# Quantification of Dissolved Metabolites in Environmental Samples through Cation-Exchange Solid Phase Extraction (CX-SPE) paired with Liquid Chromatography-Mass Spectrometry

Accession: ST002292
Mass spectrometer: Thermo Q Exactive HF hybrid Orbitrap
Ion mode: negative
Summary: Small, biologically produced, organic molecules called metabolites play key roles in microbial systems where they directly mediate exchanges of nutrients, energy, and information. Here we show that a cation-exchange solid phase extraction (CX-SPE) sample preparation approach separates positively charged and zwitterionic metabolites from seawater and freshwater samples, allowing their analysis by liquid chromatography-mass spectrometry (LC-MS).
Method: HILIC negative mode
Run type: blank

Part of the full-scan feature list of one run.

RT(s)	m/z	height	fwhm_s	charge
905	61.036	7.2e4	23	-
905	125.899	6.5e4	12	-
905	402.806	5.3e4	13	-
905	155.035	4.5e4	19	-
905	307.986	4.3e4	33	-
906	216.981	2.7e5	17	1
906	190.965	9.9e4	9	-
906	95.975	4.5e4	52	-
907	224.907	2.7e5	62	-
907	366.838	5.0e4	24	-
908	406.831	4.4e4	16	-
909	61.027	4.5e4	17	-
910	210.932	6.6e4	14	-
910	212.015	4.5e4	9	-
911	122.035	2.9e5	9	-
911	174.954	9.3e4	71	-
911	370.864	7.2e4	23	-
911	235.954	5.7e4	44	-
913	264.900	1.7e5	60	-
913	61.002	1.6e5	5	-
913	330.872	1.1e5	70	-
913	61.027	5.8e4	7	-
915	208.934	1.5e5	35	-
915	232.925	1.1e5	69	-
920	156.943	5.3e4	21	-
921	173.957	1.2e5	74	-
921	243.993	1.2e5	17	-
922	61.001	3.0e5	7	-
922	125.899	5.7e4	19	-
925	114.935	7.6e4	15	-
925	194.940	4.7e4	40	-
926	121.059	5.8e4	7	-
926	117.020	4.2e4	24	-
927	122.035	3.3e5	13	-
927	61.116	1.5e5	15	-
927	116.024	1.4e5	19	-
927	104.024	8.0e4	16	-
927	115.029	4.9e4	16	-
928	125.899	5.0e4	11	-
931	122.967	3.4e5	32	-
931	146.965	4.9e4	51	-
931	155.946	4.9e4	69	-
932	212.019	6.3e4	20	-
932	227.107	5.7e4	12	-
932	243.100	5.5e4	15	-
932	150.970	5.3e4	12	-
932	211.074	4.7e4	43	-
932	148.062	4.3e4	37	-
932	172.051	4.3e4	24	-
932	217.073	4.2e4	49	-
933	90.009	1.8e5	24	-
933	61.017	7.5e4	36	-
933	160.062	6.0e4	22	-
933	167.993	4.4e4	14	-
933	280.874	4.2e4	38	-
934	153.030	4.3e4	29	-
935	200.987	1.2e5	4	-
936	189.040	1.3e5	12	-
936	141.000	1.2e5	20	-
937	139.006	8.3e4	21	-
938	61.027	6.1e4	13	-
938	227.105	5.2e4	5	-
938	188.094	4.2e4	82	-
940	232.084	4.7e4	21	-
942	61.002	1.9e5	6	-
944	122.035	3.2e5	7	-
946	195.992	8.3e4	14	-
949	125.899	6.5e4	20	-
950	61.002	1.8e5	6	-
950	112.985	1.0e5	87	-
951	122.035	3.5e5	8	-
951	96.056	1.4e5	36	-
951	212.017	6.2e4	23	-
951	436.836	5.8e4	5	-
952	162.893	2.2e5	21	-
952	175.024	1.9e5	12	-
952	164.895	9.5e4	18	-
952	61.027	7.0e4	22	-
952	227.107	5.3e4	21	-
953	160.892	1.4e5	22	-
953	156.894	1.4e5	21	-
953	161.894	9.8e4	18	-
953	237.872	9.7e4	18	-
953	158.893	8.0e4	20	-
953	242.873	6.5e4	17	-
953	158.016	5.0e4	8	-
954	61.116	1.5e5	28	-
954	240.871	1.5e5	19	-
954	238.871	1.1e5	15	-
954	239.872	6.0e4	14	-
955	236.871	7.0e4	21	-
955	61.036	6.8e4	9	-
956	212.019	6.6e4	24	-
957	159.893	1.3e5	19	-
957	234.872	9.7e4	15	-
958	250.037	4.1e4	99	-
960	124.051	3.3e5	27	-
960	108.019	3.2e5	4	-
960	65.997	3.0e5	13	-
960	93.008	2.7e5	4	-
960	125.035	2.0e5	27	-
960	161.046	1.9e5	16	-
960	113.035	1.5e5	31	-
960	94.004	1.4e5	8	-
960	76.003	1.4e5	5	-
960	141.000	1.3e5	31	-
960	140.046	1.3e5	5	-
960	135.056	1.3e5	27	-
960	134.072	1.3e5	17	-
960	108.056	1.3e5	58	-
960	76.987	1.2e5	10	-
960	138.030	1.1e5	20	-
960	150.030	1.1e5	14	-
960	84.019	1.1e5	7	-
960	104.024	1.1e5	5	-
960	164.082	9.5e4	15	-
960	79.029	9.5e4	9	-
960	135.030	9.4e4	13	-
960	137.046	8.1e4	10	-
960	179.057	8.1e4	14	-
960	135.067	8.0e4	28	-
960	117.020	7.5e4	14	-
960	112.039	7.3e4	11	-
960	84.027	7.2e4	46	-
960	207.089	6.3e4	11	-
960	94.040	5.5e4	24	-
960	119.035	5.3e4	15	-
960	185.046	5.2e4	11	-
960	115.014	5.1e4	32	-
960	97.003	5.0e4	13	-
960	255.101	4.8e4	32	-
960	190.062	4.7e4	18	-
960	176.046	4.6e4	58	-
960	139.062	4.5e4	24	-
960	242.105	4.1e4	39	-
962	61.027	7.8e4	7	-
963	93.045	4.4e4	20	-
963	84.044	4.2e4	21	-
965	61.002	2.3e5	11	-
965	220.084	4.1e4	7	-
966	151.062	6.5e4	7	-
966	272.019	5.6e4	70	-
967	216.089	1.0e5	33	-
967	114.935	9.3e4	123	-
967	141.030	4.1e4	35	-
967	122.035	3.4e5	7	-
967	116.982	8.4e4	45	-
967	108.039	8.4e4	26	-
967	400.869	8.4e4	35	-
967	158.047	7.4e4	11	-
967	312.012	6.7e4	59	-
967	122.072	5.0e4	26	-
968	125.899	6.0e4	63	-
968	212.017	6.0e4	5	-
968	211.074	5.2e4	19	-
968	125.071	4.8e4	44	-
968	148.062	4.1e4	38	-
970	242.990	6.0e4	25	-
970	147.056	4.6e4	16	-
970	157.011	4.4e4	16	-
971	139.006	8.2e4	78	-
971	212.878	5.8e4	11	-
975	61.002	1.5e5	7	-
976	90.009	2.3e5	22	-
977	210.079	8.4e4	6	-
977	155.036	4.6e4	16	-
977	226.074	4.3e4	16	-
978	117.018	3.0e5	15	-
978	161.009	9.3e4	14	-
979	122.035	3.0e5	15	-
979	134.894	1.7e5	24	-
979	114.933	8.2e4	22	-
980	141.000	1.3e5	14	-
980	136.891	6.7e4	16	-
980	196.903	5.1e4	13	-
981	272.884	1.3e5	26	-
981	143.915	5.8e4	81	-
981	192.911	4.6e4	25	-
982	139.937	7.0e4	43	-
983	195.906	1.3e5	31	-
983	99.925	9.1e4	31	-
984	117.928	2.0e5	34	-
984	61.116	1.4e5	22	-
984	258.922	7.2e4	119	-
984	61.998	5.5e4	13	-
986	212.019	6.6e4	24	-
987	122.035	2.7e5	11	-
987	61.027	5.3e4	20	-
987	118.926	4.6e4	24	-
997	110.939	9.8e4	67	-
999	136.942	1.7e5	68	-
999	109.941	7.0e4	75	-
999	178.934	4.2e4	104	-
1001	91.021	1.3e5	103	-
1002	212.019	7.4e4	19	-
1002	84.027	4.8e4	12	-
1003	122.035	3.3e5	13	-
1003	141.000	1.3e5	62	-
1003	198.954	1.2e5	184	-
1003	426.861	4.1e4	37	-
1004	61.027	6.5e4	33	-
1005	61.996	2.7e5	30	-
1006	283.629	6.1e4	973	-
1006	181.073	4.2e4	22	-
1007	212.132	6.8e4	38	-
1007	227.107	4.6e4	76	-
1007	143.036	4.2e4	6	-
1009	242.176	6.0e4	17	-
1010	92.050	1.5e5	354	-
1011	191.020	2.5e5	218	-
1012	61.116	1.5e5	17	-
1012	131.993	1.1e5	13	-
1013	226.074	4.2e4	10	-
1014	116.025	1.5e5	45	-
1014	112.985	1.1e5	19	-
1014	61.003	1.0e5	6	-
1014	117.020	7.4e4	10	-
1014	169.052	6.8e4	10	-
1014	170.047	4.5e4	20	-
1014	153.030	4.3e4	29	-
1016	61.027	6.2e4	12	-
1016	227.112	4.2e4	11	-
1017	94.004	8.9e4	17	-
1017	220.936	6.6e4	74	-
1017	125.899	4.8e4	19	-
1018	122.035	3.2e5	6	-
1018	149.035	4.5e4	37	-
1019	183.988	2.0e5	14	-
1019	111.008	4.6e4	44	-
1019	115.014	4.1e4	39	-
1022	125.899	4.5e4	12	-
1023	157.086	4.2e4	39	-
1025	122.035	3.4e5	7	-
1026	61.116	1.5e5	15	-
1027	127.051	8.9e4	41	-
1030	61.996	2.6e5	4	-
1031	320.896	9.0e4	79	-
1032	212.018	6.7e4	16	-
1033	61.027	5.3e4	10	-
1037	158.047	8.3e4	8	-
1037	212.133	6.4e4	32	-
1037	139.006	6.3e4	7	-
1037	172.051	5.8e4	15	-
1039	61.996	2.8e5	43	-
1039	76.003	6.8e4	18	-
1040	66.009	2.7e5	16	-
1040	113.035	1.4e5	49	-
1040	84.019	1.0e5	16	-
1040	135.030	8.5e4	23	-
1040	104.024	8.3e4	13	-
1040	61.027	6.9e4	22	-
1040	168.077	4.8e4	17	-
1040	117.020	4.6e4	10	-
1040	93.028	4.2e4	11	-
1040	155.036	4.9e4	22	-
1040	211.074	4.5e4	61	-
1042	101.060	2.2e5	480	-
1042	138.987	4.6e4	52	-
1043	61.017	7.4e4	40	-
1044	298.914	6.6e4	105	-
1044	217.976	5.9e4	10	-
1049	61.003	1.1e5	10	-
1050	209.009	1.5e5	10	-
1051	360.889	5.8e4	64	-
1053	96.976	3.5e5	54	-
1053	61.116	1.4e5	8	-
1058	61.036	5.5e4	8	-
1061	61.001	3.4e5	4	-
1064	157.011	4.2e4	9	-
1067	115.014	7.3e4	7	-
1070	212.131	6.1e4	22	-
1073	227.109	4.1e4	38	-
1075	141.000	1.3e5	31	-
1076	146.072	1.4e5	19	-
1076	143.107	1.4e5	329	-
1076	227.112	5.3e4	26	-
1077	61.027	6.3e4	10	-
1077	61.005	5.1e4	38	-
1078	125.899	6.5e4	14	-
1078	93.017	4.4e4	62	-
1083	78.958	4.7e4	167	-
1083	131.043	4.5e4	10	-
1084	212.131	5.7e4	8	-
1084	158.016	4.3e4	23	-
1085	96.976	3.3e5	79	-
1086	141.000	1.3e5	18	-
1088	114.935	8.6e4	13	-
1088	212.018	6.7e4	71	-
1088	94.040	5.6e4	17	-
1088	226.074	4.7e4	12	-
1088	82.960	4.4e4	18	-
1089	61.036	5.9e4	31	-
1090	61.116	1.5e5	10	-
1091	139.006	7.1e4	65	-
1093	212.133	6.1e4	12	-
1098	126.934	4.3e4	52	-
1100	91.021	1.3e5	280	-
1101	123.056	3.4e5	83	1
1101	114.019	1.3e5	43	-
1101	204.089	1.0e5	4	-
1101	117.020	9.6e4	11	-
1101	79.029	8.9e4	7	-
1101	114.935	6.9e4	11	-
1101	108.032	4.2e4	24	-
1103	61.001	3.4e5	7	-
1103	61.116	1.3e5	7	-
1105	112.985	1.1e5	98	-
1107	139.062	4.3e4	28	-
1110	196.976	1.1e5	11	-
1112	114.935	7.8e4	7	-
1113	61.017	7.7e4	12	-
1114	61.005	5.6e4	24	-
1116	253.085	4.1e4	8	-
1117	139.006	7.0e4	20	-
1117	171.102	5.2e4	49	-
1118	155.946	4.1e4	44	-
1119	117.091	5.1e4	15	-
1120	114.935	6.9e4	7	-
1121	100.039	1.6e5	288	-
1121	115.039	1.2e5	226	-
1121	176.046	7.3e4	80	-
1122	141.000	1.3e5	49	-
1122	227.112	4.8e4	29	-
1123	114.935	7.4e4	6	-
1123	61.036	6.1e4	27	-
1123	239.141	4.1e4	32	-
1124	215.094	7.0e4	26	-
1124	187.073	4.8e4	8	-
1124	194.057	4.5e4	20	-
1124	146.047	4.1e4	37	-
1126	377.984	4.2e4	37	-
1127	212.017	5.8e4	7	-
1127	61.004	5.5e4	10	-
1127	61.010	4.4e4	30	-
1128	84.044	4.9e4	71	-
1130	212.132	6.7e4	37	-
1130	157.011	5.7e4	7	-
1130	227.058	5.2e4	13	-
1130	163.051	4.2e4	24	-
1133	61.116	1.6e5	31	-
1134	125.899	5.4e4	17	-
1136	114.935	8.4e4	9	-
1137	97.040	2.4e5	66	-
1137	119.061	1.1e5	15	-
1137	135.039	4.2e4	9	-
1138	61.996	2.8e5	109	-
1138	155.036	7.1e4	14	-
1140	99.019	2.8e5	106	-
1140	120.019	1.4e5	52	-
1140	123.067	5.2e4	17	-
1140	242.105	5.2e4	55	-
1140	144.020	4.6e4	28	-
1140	125.071	4.4e4	20	-
1140	230.069	4.4e4	20	-
1140	109.003	4.4e4	25	-
1140	122.054	4.1e4	40	-
1143	225.999	5.2e4	12	-
1143	244.084	4.2e4	64	-
1144	61.001	3.5e5	12	-
1145	125.899	5.3e4	30	-
1146	141.000	1.0e5	4	-
1148	158.072	8.2e4	7	-
1149	189.041	4.9e4	24	-
1149	126.019	4.4e4	25	-
1149	223.074	4.3e4	25	-
1150	61.017	9.9e4	16	-
1150	114.935	7.3e4	12	-
1150	246.898	4.9e4	35	-
1154	61.002	2.2e5	7	-
1154	218.105	4.3e4	16	-
1155	141.000	1.3e5	8	-
1157	178.934	4.8e4	23	-
1158	117.020	9.9e4	13	-
1158	94.040	6.9e4	28	-
1158	61.004	4.5e4	10	-
1158	224.094	4.2e4	128	-
1158	205.997	4.2e4	13	-
1159	115.076	1.7e5	489	-
1159	190.073	1.7e5	90	-
1159	108.039	1.3e5	27	-
1159	160.062	1.1e5	9	-
1159	183.067	1.0e5	8	-
1159	217.073	6.9e4	12	-
1159	243.100	6.3e4	40	-
1159	255.101	5.5e4	9	-
1159	237.090	5.4e4	68	-
1159	170.028	5.3e4	7	-
1159	170.047	4.8e4	28	-
1159	160.070	4.2e4	41	-
1159	197.083	4.1e4	40	-
1160	118.004	4.2e4	32	-
1161	114.935	6.6e4	9	-
1161	136.014	4.4e4	8	-
1161	246.100	4.3e4	29	-
1163	163.051	5.5e4	10	-
1163	176.065	5.4e4	12	-
1163	153.066	4.4e4	52	-
1163	112.051	4.4e4	103	-
1163	139.014	4.1e4	32	-
1164	212.135	4.8e4	19	-
